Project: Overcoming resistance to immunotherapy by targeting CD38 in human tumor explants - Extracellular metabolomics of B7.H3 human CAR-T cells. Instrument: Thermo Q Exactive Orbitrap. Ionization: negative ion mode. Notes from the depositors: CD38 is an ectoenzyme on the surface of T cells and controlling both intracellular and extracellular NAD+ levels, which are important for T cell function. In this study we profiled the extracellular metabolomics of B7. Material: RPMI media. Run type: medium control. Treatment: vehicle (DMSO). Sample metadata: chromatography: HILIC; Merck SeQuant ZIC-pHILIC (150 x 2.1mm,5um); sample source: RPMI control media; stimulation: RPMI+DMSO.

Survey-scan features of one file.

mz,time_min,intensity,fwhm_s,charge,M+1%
623.711,18.26,3.0e5,9,1,48
480.737,18.28,1.3e6,15,-,-
520.729,18.28,6.9e5,16,-,-
564.720,18.28,4.8e5,13,-,-
442.781,18.28,4.6e5,12,-,-
294.825,18.28,3.1e5,15,-,-
177.931,18.28,2.8e5,16,-,-
522.727,18.28,2.7e5,13,-,-
154.915,18.29,1.7e6,17,-,-
360.797,18.29,7.9e5,15,-,-
414.765,18.29,7.2e5,15,-,-
336.817,18.29,4.5e5,16,-,-
482.735,18.29,4.2e5,15,-,-
374.773,18.29,3.6e5,14,-,-
602.675,18.29,3.6e5,15,-,-
260.905,18.29,2.9e5,19,-,-
322.841,18.29,2.8e5,14,-,-
72.969,18.31,2.5e6,22,-,-
80.012,18.31,2.4e6,7,-,-
118.957,18.31,1.7e6,23,-,-
292.827,18.31,1.1e6,15,-,-
200.903,18.31,6.0e5,19,-,-
97.984,18.31,5.2e5,23,-,-
708.642,18.31,3.5e5,17,-,-
496.711,18.37,2.7e5,18,-,-
188.939,18.65,9.6e5,39,-,-
94.993,18.73,8.0e5,12,-,-
416.842,18.73,7.0e5,30,1,6
456.834,18.79,3.0e5,29,-,-
116.959,18.93,8.9e5,16,-,-
334.896,18.95,8.8e5,33,-,-
400.868,18.95,5.7e5,31,1,7
294.903,19.01,5.3e5,59,-,-
83.025,19.07,6.7e5,7,-,-
98.025,19.07,5.6e5,64,-,-
100.004,19.07,3.3e5,6,-,-
111.020,19.07,3.0e5,5,-,-
96.009,19.07,3.0e5,5,-,-
99.020,19.07,2.8e5,5,-,-
109.040,19.07,2.8e5,5,-,-
86.025,19.07,2.8e5,5,-,-
94.993,19.68,1.1e6,7,-,-
94.993,19.80,1.1e6,11,-,-
83.025,19.84,3.8e5,5,-,-
94.993,19.92,1.1e6,6,-,-
